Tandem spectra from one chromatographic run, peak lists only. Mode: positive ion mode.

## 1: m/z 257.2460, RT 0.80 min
- above 15% of base peak: 127.1124 / 129.9079 / 160.1390 / 173.1528 / 187.1320 / 195.2056 / 213.0045 / 221.0587 / 239.1398 / 257.2463

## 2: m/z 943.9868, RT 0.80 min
- above 15% of base peak: 520.9789 / 558.7366 / 724.7536 / 763.0046 / 764.0221 / 835.7006 / 943.9896
- below 15%: 244.7307 / 352.7006 / 500.7942

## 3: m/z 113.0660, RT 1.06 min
- above 15% of base peak: 113.0210 / 113.0718

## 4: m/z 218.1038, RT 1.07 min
- above 15% of base peak: 144.0759 / 150.0909 / 172.1170 / 198.0465 / 206.9134 / 216.1852
- below 15%: 210.2608

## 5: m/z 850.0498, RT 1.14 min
- above 15% of base peak: 183.1051 / 305.9241 / 308.9077 / 360.9299 / 451.9413 / 545.9616 / 682.7968 / 808.0001 / 809.0176 / 809.0856

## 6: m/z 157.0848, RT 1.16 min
- above 15% of base peak: 97.9685 / 106.9970 / 141.0934 / 141.9648 / 143.1053 / 155.0990 / 157.0846
- below 15%: 144.8415 / 154.9652

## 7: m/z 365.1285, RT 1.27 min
- above 15% of base peak: 138.9337 / 139.0041 / 147.0418 / 251.0729 / 314.8831 / 318.9329

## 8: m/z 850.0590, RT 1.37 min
- above 15% of base peak: 162.9087 / 294.6840 / 319.9291 / 432.9670 / 450.0331 / 524.3365 / 612.0204 / 716.8392 / 798.4211 / 807.9905

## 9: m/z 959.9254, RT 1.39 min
- above 15% of base peak: 193.9977 / 669.4188 / 677.4608 / 680.9257 / 739.0541 / 742.2065 / 768.3350 / 826.3876 / 921.9662 / 958.0040

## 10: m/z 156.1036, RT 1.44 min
- above 15% of base peak: 135.9471 / 137.0959 / 137.1611 / 138.0928

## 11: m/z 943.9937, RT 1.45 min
- above 15% of base peak: 181.0853 / 470.1697 / 556.3486 / 677.1343 / 700.5411 / 714.5334 / 799.0395 / 832.7047 / 941.4979 / 943.9905

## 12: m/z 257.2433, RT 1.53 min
- above 15% of base peak: 103.0745 / 104.0792 / 132.0512 / 159.1380 / 173.1500 / 197.7889 / 215.2030 / 216.1910 / 228.9730 / 245.9494

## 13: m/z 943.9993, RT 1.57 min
- above 15% of base peak: 413.0611 / 943.9876
- below 15%: 183.0996 / 285.7867 / 455.3431 / 548.8578 / 583.4437 / 714.5226 / 809.8610 / 848.0114

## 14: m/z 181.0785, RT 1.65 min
- above 15% of base peak: 76.1100 / 97.9680 / 109.0095 / 123.0743 / 141.9603 / 156.1417 / 159.9689 / 179.1141
- below 15%: 124.0632

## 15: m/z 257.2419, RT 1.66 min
- above 15% of base peak: 102.9977 / 111.0787 / 124.0034 / 145.1247 / 147.0800 / 159.1379 / 173.1499 / 207.1367 / 213.2308 / 257.2449

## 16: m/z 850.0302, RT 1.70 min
- above 15% of base peak: 341.1234 / 376.9781 / 478.8888 / 487.8460 / 602.6078 / 626.8013 / 696.1599 / 745.9473 / 759.0671 / 807.9972

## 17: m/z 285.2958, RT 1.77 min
- above 15% of base peak: 111.1143 / 113.0973 / 159.1381 / 171.1836 / 177.1645 / 181.1635 / 187.1674 / 210.1874 / 215.1973 / 245.0639

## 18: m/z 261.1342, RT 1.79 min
- above 15% of base peak: 132.0535 / 132.1107 / 139.1097 / 183.9895 / 203.1913 / 217.9799 / 241.9858 / 259.2543

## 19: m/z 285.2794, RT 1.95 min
- above 15% of base peak: 103.0825 / 117.0920 / 167.1425 / 181.1575 / 205.1991 / 215.1866 / 225.2296 / 247.2431 / 265.2446 / 285.2806

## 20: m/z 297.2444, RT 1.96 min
- above 15% of base peak: 115.0379 / 136.0560 / 149.8860 / 183.0968 / 239.2367 / 241.0390 / 257.2473 / 258.2380 / 273.1734 / 275.2597

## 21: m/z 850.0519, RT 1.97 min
- above 15% of base peak: 181.1819 / 197.0842 / 517.1558 / 592.9970 / 643.6913 / 711.1487 / 725.3479 / 728.4333 / 807.9977 / 809.0184

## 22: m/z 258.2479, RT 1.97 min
- above 15% of base peak: 97.0683 / 97.0977 / 139.0347 / 154.1313 / 169.1894 / 213.0420 / 237.2934 / 239.1445 / 256.2693 / 258.2488

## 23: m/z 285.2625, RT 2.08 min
- above 15% of base peak: 103.0746 / 163.1120 / 183.0055 / 195.1749 / 212.9956 / 221.1858 / 229.2141 / 261.2504 / 265.1056 / 267.2325

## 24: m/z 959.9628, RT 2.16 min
- above 15% of base peak: 119.1494 / 136.0516 / 457.0952 / 491.7623 / 608.8490 / 739.7799 / 780.1483 / 874.2653 / 944.0167 / 958.0479

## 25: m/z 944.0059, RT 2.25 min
- above 15% of base peak: 714.8957 / 788.9787 / 797.8702 / 802.0867 / 812.0098 / 830.4036 / 926.5532 / 943.9952
- below 15%: 356.9255 / 685.0039

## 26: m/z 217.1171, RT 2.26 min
- above 15% of base peak: 90.0957 / 176.9314 / 200.9647 / 215.0863

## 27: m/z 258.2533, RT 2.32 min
- above 15% of base peak: 107.0834 / 139.1497 / 145.1195 / 163.1450 / 177.1564 / 192.9595 / 197.0423 / 233.0417 / 239.1442 / 258.2525

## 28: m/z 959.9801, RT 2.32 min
- above 15% of base peak: 332.8298 / 497.1491 / 525.9099 / 531.9384 / 719.0043 / 853.1199 / 863.9729 / 883.8657 / 957.9996 / 959.9686

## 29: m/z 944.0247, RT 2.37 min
- above 15% of base peak: 289.9095 / 384.0320 / 451.7315 / 740.3958 / 752.3474 / 833.0773 / 848.7761 / 899.6268 / 940.7522 / 942.1445

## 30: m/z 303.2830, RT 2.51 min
- above 15% of base peak: 81.9822 / 137.0749 / 154.9800 / 181.0612 / 187.0964 / 239.2349 / 241.0330 / 257.2508 / 285.2838 / 292.1814

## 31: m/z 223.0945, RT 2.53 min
- above 15% of base peak: 115.0337 / 127.0786 / 147.1187 / 148.0520 / 156.9809 / 182.9542 / 203.0040 / 204.9284 / 221.1116 / 223.0955

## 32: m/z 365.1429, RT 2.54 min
- above 15% of base peak: 167.0782 / 174.9222 / 217.0815 / 222.9118 / 280.8753 / 283.1415 / 295.0119 / 316.9702 / 326.0310 / 342.1643

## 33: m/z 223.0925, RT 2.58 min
- above 15% of base peak: 159.9726 / 167.1118 / 172.1092 / 182.9704 / 191.0345 / 194.0475 / 198.1362 / 200.9815 / 221.0732 / 223.0928

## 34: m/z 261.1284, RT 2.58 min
- above 15% of base peak: 95.0939 / 127.0763 / 136.9212 / 166.0996 / 205.1222 / 215.1680 / 224.8595 / 228.1815 / 233.0842 / 243.1823

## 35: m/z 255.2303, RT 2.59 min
- above 15% of base peak: 124.9850 / 135.0343 / 149.1438 / 158.0076 / 173.1473 / 195.1081 / 223.0485 / 239.1500 / 240.0391 / 253.1049

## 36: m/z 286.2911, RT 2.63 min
- above 15% of base peak: 103.0685 / 131.1084 / 148.9909 / 149.0127 / 157.1158 / 201.1831 / 245.1885 / 265.2616 / 284.1574 / 284.2945

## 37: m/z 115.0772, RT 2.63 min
- above 15% of base peak: 75.7286 / 112.2290

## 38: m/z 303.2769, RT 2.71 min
- above 15% of base peak: 92.9249 / 137.0589 / 138.0658 / 171.1106 / 218.2680 / 241.0950 / 253.1336 / 272.1057 / 285.2841 / 301.1585

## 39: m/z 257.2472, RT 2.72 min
- above 15% of base peak: 137.0843 / 157.0708 / 159.1355 / 181.0934 / 202.0750 / 215.2001 / 220.0771 / 225.1372 / 250.2664 / 257.2493

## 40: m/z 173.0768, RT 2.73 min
- above 15% of base peak: 155.1089 / 171.0997 / 171.1757 / 173.0773

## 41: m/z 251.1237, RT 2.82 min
- above 15% of base peak: 116.9672 / 173.0661 / 180.8390 / 187.1808 / 207.0565 / 209.1122 / 211.1405 / 211.9916 / 215.0599

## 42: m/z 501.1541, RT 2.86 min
- above 15% of base peak: 501.1606
- below 15%: 208.0574 / 232.9537 / 297.1458 / 341.2485 / 386.2668 / 401.1787 / 414.1017 / 484.1299 / 485.3744

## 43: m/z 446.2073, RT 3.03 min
- above 15% of base peak: 105.0664 / 133.0710 / 193.0812 / 201.1337 / 247.1336 / 265.1447 / 289.1987 / 310.1649 / 311.2349 / 339.0790

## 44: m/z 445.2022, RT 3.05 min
- above 15% of base peak: 111.0470 / 151.0359 / 155.0716 / 175.0776 / 236.1326 / 255.1259 / 265.1445 / 303.0378 / 308.1629 / 373.1234

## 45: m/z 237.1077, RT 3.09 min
- above 15% of base peak: 82.8911 / 125.9503 / 186.0578 / 191.0537 / 211.0190 / 211.0450 / 221.0229 / 221.0525 / 235.1000 / 235.1641

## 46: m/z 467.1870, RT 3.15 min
- above 15% of base peak: 181.0479 / 467.1903
- below 15%: 175.0671 / 175.1093 / 281.0824 / 297.0359 / 353.1078 / 377.1869 / 451.3556 / 465.4732

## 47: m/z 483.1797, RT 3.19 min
- above 15% of base peak: 106.0479 / 137.0619 / 181.0423 / 199.0141 / 257.0498 / 265.1541 / 286.1840 / 331.9843 / 423.7480 / 426.1400

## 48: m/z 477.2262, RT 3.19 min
- above 15% of base peak: 98.9797 / 144.0831 / 204.9655 / 211.0809 / 227.1305 / 329.0498 / 377.7282 / 395.1617 / 475.1102 / 477.2301

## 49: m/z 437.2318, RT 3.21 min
- above 15% of base peak: 136.1259 / 172.1405 / 209.1066 / 265.1444 / 266.0819 / 296.0488 / 352.1884 / 367.1998 / 435.2187 / 437.2299

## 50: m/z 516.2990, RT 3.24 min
- above 15% of base peak: 193.0009 / 243.1264 / 269.1064 / 305.1620 / 355.1039 / 400.2182 / 423.2235 / 498.7557 / 499.2806 / 500.2874

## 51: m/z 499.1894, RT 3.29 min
- above 15% of base peak: 137.0586 / 166.0776 / 169.0496 / 181.0461 / 182.0508 / 210.0487 / 261.1119 / 267.1806 / 497.2087 / 499.1942

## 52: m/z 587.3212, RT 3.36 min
- above 15% of base peak: 237.0021 / 266.7315 / 323.1732 / 325.1656 / 555.1849 / 578.3100 / 578.6466 / 582.5740 / 584.8004 / 587.3279

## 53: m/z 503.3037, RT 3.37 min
- above 15% of base peak: 84.9037 / 133.0663 / 195.1998 / 216.0213 / 263.1194 / 267.1217 / 370.1997 / 428.1061 / 499.3071 / 501.7874

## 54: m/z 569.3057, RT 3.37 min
- above 15% of base peak: 140.0621 / 151.0433 / 214.7798 / 262.9968 / 277.0824 / 307.1541 / 449.1762 / 473.6893 / 554.4442 / 567.7864

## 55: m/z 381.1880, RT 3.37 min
- above 15% of base peak: 121.0600 / 219.1126 / 243.0582 / 249.1466 / 267.1477 / 268.8779 / 304.1546 / 324.1343 / 348.1212 / 379.1679

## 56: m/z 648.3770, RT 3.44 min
- above 15% of base peak: 279.1568 / 367.1996 / 518.6275 / 521.8871 / 590.7257 / 611.8280 / 631.3505 / 632.3716 / 645.6567 / 648.3792

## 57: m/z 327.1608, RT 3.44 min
- above 15% of base peak: 117.0706 / 133.0686 / 181.0485 / 251.0918 / 267.2691 / 285.2806 / 291.1107 / 310.0841 / 325.1900 / 327.1627

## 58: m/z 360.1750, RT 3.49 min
- above 15% of base peak: 133.0662 / 327.1602 / 360.1750
- below 15%: 137.0535 / 163.0770 / 241.1348 / 274.1380 / 327.0974 / 357.2089 / 358.6605

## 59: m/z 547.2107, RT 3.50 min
- above 15% of base peak: 133.9724 / 268.1570 / 324.1971 / 425.3676 / 547.2170
- below 15%: 201.1254 / 210.0544 / 357.1470 / 426.1397 / 493.5066

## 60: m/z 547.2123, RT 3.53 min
- above 15% of base peak: 245.0750 / 247.0899 / 267.1541 / 305.1411 / 394.2085 / 417.1283 / 430.2335 / 503.2104 / 545.2097 / 547.2204

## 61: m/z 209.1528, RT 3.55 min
- above 15% of base peak: 121.0687 / 123.1184 / 134.1014 / 135.0828 / 135.1105 / 151.1131 / 153.0656 / 177.0536 / 178.0608 / 178.9862

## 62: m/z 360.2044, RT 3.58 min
- above 15% of base peak: 135.0818 / 144.0807 / 192.0262 / 198.9692 / 219.1204 / 241.1339 / 243.1229 / 278.0573 / 305.1535 / 360.2012

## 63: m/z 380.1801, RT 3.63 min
- above 15% of base peak: 150.0705 / 174.0653 / 181.1256 / 248.1370 / 249.1455
- below 15%: 133.0893 / 247.2466 / 285.1648 / 316.2410 / 370.7017

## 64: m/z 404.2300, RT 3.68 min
- above 15% of base peak: 171.0819 / 188.1023 / 263.1504 / 307.1735 / 307.6775 / 311.0837 / 355.0964 / 366.1096 / 393.2071 / 394.2086

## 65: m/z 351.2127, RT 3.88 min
- above 15% of base peak: 151.1192 / 205.1450 / 248.1298 / 314.1913 / 333.2075 / 349.1496 / 349.1589 / 349.2067 / 351.2140
- below 15%: 245.1478

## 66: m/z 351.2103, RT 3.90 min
- above 15% of base peak: 349.1609 / 349.1965 / 351.2152
- below 15%: 124.9961 / 139.0464 / 148.9835 / 157.0958 / 212.9926 / 312.9860 / 315.1906

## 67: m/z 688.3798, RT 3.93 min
- above 15% of base peak: 133.0879 / 281.1557 / 285.1075 / 442.3687 / 608.3230 / 614.3433 / 684.8889 / 685.9081 / 686.2699 / 688.3816

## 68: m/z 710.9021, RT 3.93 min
- above 15% of base peak: 309.0966 / 309.1759 / 351.2122 / 363.7941 / 367.2149 / 459.1523 / 524.5961 / 707.9100 / 708.9257 / 710.8947

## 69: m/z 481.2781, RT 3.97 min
- above 15% of base peak: 209.0892 / 211.1028 / 283.1772 / 312.1307 / 339.8671 / 357.8847 / 414.9239 / 464.8934 / 473.9317 / 479.1847

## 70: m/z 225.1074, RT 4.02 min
- above 15% of base peak: 125.0940 / 134.8377 / 141.9599 / 153.0935 / 182.0669 / 190.0947 / 205.1335 / 223.0923 / 223.1260 / 225.1070

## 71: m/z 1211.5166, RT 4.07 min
- above 15% of base peak: 617.2599 / 618.2596 / 619.2552
- below 15%: 313.1057 / 318.0982 / 323.1625 / 374.1739 / 620.2585 / 920.3413 / 1006.3544

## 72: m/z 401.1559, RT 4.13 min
- above 15% of base peak: 135.0482 / 158.0727 / 172.9562 / 189.0864 / 204.7718 / 217.0888 / 293.0800 / 309.0792 / 385.8600 / 399.2170

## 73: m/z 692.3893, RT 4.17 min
- above 15% of base peak: 325.0938 / 333.1674 / 335.1868 / 353.8785 / 394.6948 / 395.2090 / 551.1870 / 582.9055 / 595.2089 / 692.3941

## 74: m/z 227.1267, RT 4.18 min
- above 15% of base peak: 107.0875 / 145.9287 / 149.0538 / 163.1068 / 163.1237 / 181.1228 / 186.9512 / 193.1253 / 196.0349 / 209.1132

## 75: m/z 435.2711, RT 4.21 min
- above 15% of base peak: 137.0981 / 203.0862 / 210.1149 / 216.0884 / 277.0888 / 338.1227 / 389.6574 / 433.2224 / 433.2503 / 435.2772

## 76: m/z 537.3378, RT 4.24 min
- above 15% of base peak: 151.0555 / 265.1637 / 327.1496 / 479.3110 / 502.6033 / 524.2768 / 534.3214 / 535.3181 / 535.6391 / 537.3409

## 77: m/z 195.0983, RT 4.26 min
- above 15% of base peak: 125.0606 / 126.0664 / 133.0295 / 133.1099 / 135.0469 / 161.0619 / 177.1218 / 179.0155 / 193.0838 / 195.0997

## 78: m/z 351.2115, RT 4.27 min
- above 15% of base peak: 349.1975 / 351.2149
- below 15%: 176.0928 / 213.8763 / 268.1243 / 315.2008 / 327.0994 / 333.1636 / 334.7203 / 334.7785

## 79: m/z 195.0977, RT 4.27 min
- above 15% of base peak: 109.0655 / 133.1052 / 137.1097 / 163.0406 / 169.9797 / 170.1588 / 189.8862 / 193.1232 / 195.0994

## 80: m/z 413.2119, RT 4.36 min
- above 15% of base peak: 95.0511 / 109.1029 / 162.0762 / 170.1146 / 216.1117 / 233.0824 / 238.0816 / 267.1344 / 348.1617 / 413.2143

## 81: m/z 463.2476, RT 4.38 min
- above 15% of base peak: 133.0914 / 219.0829 / 235.1264 / 394.2398 / 399.1992 / 427.2295 / 440.1231 / 461.1328 / 461.2352 / 463.2502

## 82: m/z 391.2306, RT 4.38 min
- above 15% of base peak: 149.0197 / 203.1300 / 216.8995 / 227.1323 / 262.1146 / 299.1854 / 355.2126 / 373.2196 / 374.2306 / 389.2032

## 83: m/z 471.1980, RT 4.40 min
- above 15% of base peak: 309.1467 / 310.1488
- below 15%: 109.0676 / 162.0814 / 171.0896 / 207.0792 / 216.1293 / 223.0661 / 235.0763 / 468.2809

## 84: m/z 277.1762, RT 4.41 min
- above 15% of base peak: 142.8576 / 159.1152 / 201.1704 / 223.0988 / 257.2442 / 275.1176 / 275.1440 / 275.2563
- below 15%: 229.9435

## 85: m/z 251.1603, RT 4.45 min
- above 15% of base peak: 249.1432 / 251.1611
- below 15%: 92.8826 / 116.9607 / 142.9718 / 152.0723 / 188.1622 / 194.9133 / 221.1234 / 234.1639

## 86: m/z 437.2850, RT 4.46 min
- above 15% of base peak: 300.1032 / 435.2403 / 437.2832
- below 15%: 83.9381 / 102.0887 / 150.1371 / 255.0812 / 309.1628 / 377.2019 / 423.1905

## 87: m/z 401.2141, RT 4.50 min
- above 15% of base peak: 119.0817 / 125.0003 / 125.0627 / 157.0880 / 192.0892 / 289.1812 / 323.1870 / 335.2155 / 399.2325 / 401.2186

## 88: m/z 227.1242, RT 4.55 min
- above 15% of base peak: 101.0557 / 120.9483 / 131.0877 / 166.1277 / 185.1143 / 192.1171 / 196.0990 / 227.1270
- below 15%: 165.1313 / 212.1365

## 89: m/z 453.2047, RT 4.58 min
- above 15% of base peak: 107.0875 / 261.1109 / 299.8104 / 434.2473 / 451.2653 / 453.2085
- below 15%: 211.1259 / 213.1348 / 408.2413 / 413.1379

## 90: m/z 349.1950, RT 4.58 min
- above 15% of base peak: 293.1687 / 349.1992
- below 15%: 150.1006 / 161.1250 / 254.0779 / 270.0900 / 291.0868 / 332.2307 / 345.3489 / 347.1408

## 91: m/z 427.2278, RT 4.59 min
- above 15% of base peak: 313.0576 / 427.2292
- below 15%: 123.0500 / 167.0731 / 176.0270 / 209.0461 / 245.0325 / 256.0554 / 393.2213 / 409.1471

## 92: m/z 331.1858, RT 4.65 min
- above 15% of base peak: 177.0556 / 215.0510 / 243.9338 / 272.0757 / 293.9939 / 295.1930 / 312.2290 / 313.1969 / 329.1768 / 329.2081

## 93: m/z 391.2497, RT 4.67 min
- above 15% of base peak: 234.9139 / 268.9170 / 316.1841 / 335.1540 / 338.0204 / 348.1137 / 371.2036 / 373.2389 / 380.6891 / 389.1888

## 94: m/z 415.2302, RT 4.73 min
- above 15% of base peak: 171.1009 / 227.1259 / 415.2327
- below 15%: 164.0359 / 179.1087 / 187.1290 / 222.1427 / 367.1194 / 398.2138 / 399.2307

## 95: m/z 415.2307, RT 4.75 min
- above 15% of base peak: 119.0861 / 159.0499 / 161.9622 / 167.0652 / 227.1265 / 355.2535 / 377.2983 / 380.2733 / 407.2843 / 415.2294

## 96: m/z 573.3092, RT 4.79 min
- above 15% of base peak: 155.0690 / 227.1242 / 310.1504 / 317.2180 / 334.8549 / 421.2191 / 454.1670 / 522.5051 / 544.5618 / 556.2915

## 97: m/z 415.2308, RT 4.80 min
- above 15% of base peak: 107.0822 / 154.0520 / 251.9881 / 261.1069 / 317.2180 / 319.2134 / 352.1542 / 357.1618 / 413.4370 / 415.2316

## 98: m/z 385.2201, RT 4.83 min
- above 15% of base peak: 99.0488 / 208.0656 / 227.1211 / 243.2005 / 247.0552 / 292.0619 / 293.0934 / 382.6678 / 383.1469 / 385.2177

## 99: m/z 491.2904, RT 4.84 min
- above 15% of base peak: 135.0803 / 227.1326 / 246.1519 / 251.0978 / 251.1514 / 283.1646 / 294.1336 / 309.2046 / 313.0945 / 471.2183

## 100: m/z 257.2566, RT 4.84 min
- above 15% of base peak: 113.0547 / 135.1173 / 172.0828 / 182.1607 / 224.0838 / 233.2054 / 237.1366 / 239.1237 / 241.2026 / 245.1132

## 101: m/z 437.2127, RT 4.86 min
- above 15% of base peak: 195.0798 / 208.1116 / 223.1404 / 277.1516 / 331.2010 / 377.1322 / 417.2824 / 419.2770 / 435.2229 / 435.2697

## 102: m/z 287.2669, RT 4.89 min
- above 15% of base peak: 226.2167 / 227.2194 / 270.2402 / 287.2690
- below 15%: 76.0943 / 111.0826 / 172.0046 / 192.0977 / 225.0115 / 258.1112

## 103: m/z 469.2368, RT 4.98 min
- above 15% of base peak: 118.0091 / 168.0959 / 191.0673 / 235.1273 / 261.1310 / 293.2299 / 351.1689 / 369.2043 / 406.8588 / 467.2616

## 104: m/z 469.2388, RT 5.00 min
- above 15% of base peak: 98.9163 / 101.0757 / 117.0684 / 124.0920 / 149.0952 / 219.1037 / 388.9978 / 406.1890 / 411.2469 / 467.2492

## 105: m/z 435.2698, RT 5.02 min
- above 15% of base peak: 107.0883 / 123.9480 / 139.0792 / 221.1176 / 288.0354 / 399.6928 / 433.2521 / 435.2727
- below 15%: 317.7787 / 365.2799

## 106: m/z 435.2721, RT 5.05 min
- above 15% of base peak: 168.1940 / 176.0717 / 219.0918 / 221.0553 / 282.0907 / 365.2761 / 417.2670 / 433.2187 / 433.2566 / 435.2754

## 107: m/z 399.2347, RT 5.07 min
- above 15% of base peak: 121.1102 / 125.0983 / 211.1373 / 227.0402 / 233.1051 / 283.2249 / 321.2614 / 369.1278 / 397.6894 / 399.2375

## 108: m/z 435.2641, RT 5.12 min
- above 15% of base peak: 227.1332 / 231.1069 / 263.1256 / 274.0457 / 277.1848 / 311.0589 / 313.1687 / 401.1780 / 426.7929 / 433.2435

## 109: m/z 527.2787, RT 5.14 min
- above 15% of base peak: 152.1116 / 179.1486 / 181.1201 / 244.0831 / 277.0755 / 343.1884 / 436.2320 / 524.2797 / 524.3177 / 527.2809

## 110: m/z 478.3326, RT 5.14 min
- above 15% of base peak: 130.1641 / 165.0954 / 236.1050 / 267.1541 / 348.1990 / 417.1485 / 428.1840 / 476.2714 / 476.4393 / 476.7968

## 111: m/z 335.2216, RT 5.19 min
- above 15% of base peak: 121.1037 / 128.9001 / 148.9469 / 237.1123 / 293.1857 / 309.7931 / 316.2821 / 333.1617 / 333.2072 / 335.2200

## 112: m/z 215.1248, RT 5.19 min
- above 15% of base peak: 105.0561 / 106.9865 / 194.0862 / 215.1240

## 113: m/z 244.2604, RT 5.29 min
- above 15% of base peak: 105.0724 / 143.0861 / 151.1411 / 205.1278 / 207.1366 / 232.2036 / 242.2023
- below 15%: 224.0602

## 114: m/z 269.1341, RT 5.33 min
- above 15% of base peak: 95.0822 / 105.0683 / 151.1477 / 186.1310 / 211.1981 / 217.1957 / 239.0777 / 254.2484 / 267.1627 / 269.1349

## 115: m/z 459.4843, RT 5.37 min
- above 15% of base peak: 230.2467 / 231.2525 / 459.4838
- below 15%: 104.8827 / 110.0864 / 135.9214 / 150.0639 / 189.1053 / 226.2104 / 421.2929

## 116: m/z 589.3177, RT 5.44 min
- above 15% of base peak: 227.1290 / 383.1990 / 384.2129 / 401.2155 / 415.2308 / 535.2858 / 553.2995 / 554.3044 / 571.3102 / 573.3193

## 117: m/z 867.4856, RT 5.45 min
- above 15% of base peak: 373.1963 / 735.4164 / 867.4850
- below 15%: 93.0668 / 253.0731 / 280.2651 / 401.7564 / 417.2297 / 433.2523 / 540.3113

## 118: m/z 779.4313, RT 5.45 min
- above 15% of base peak: 172.1456 / 184.0812 / 227.1273 / 247.0241 / 383.2095 / 533.3021 / 544.2092 / 764.4553 / 765.1873 / 779.4371

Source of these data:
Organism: Homo sapiens
MS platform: maXis
Preparation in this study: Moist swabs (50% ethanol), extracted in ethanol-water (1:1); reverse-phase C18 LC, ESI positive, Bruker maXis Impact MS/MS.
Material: skin swab
Extract: ethanol-water (1:1)
Clinical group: healthy
Method: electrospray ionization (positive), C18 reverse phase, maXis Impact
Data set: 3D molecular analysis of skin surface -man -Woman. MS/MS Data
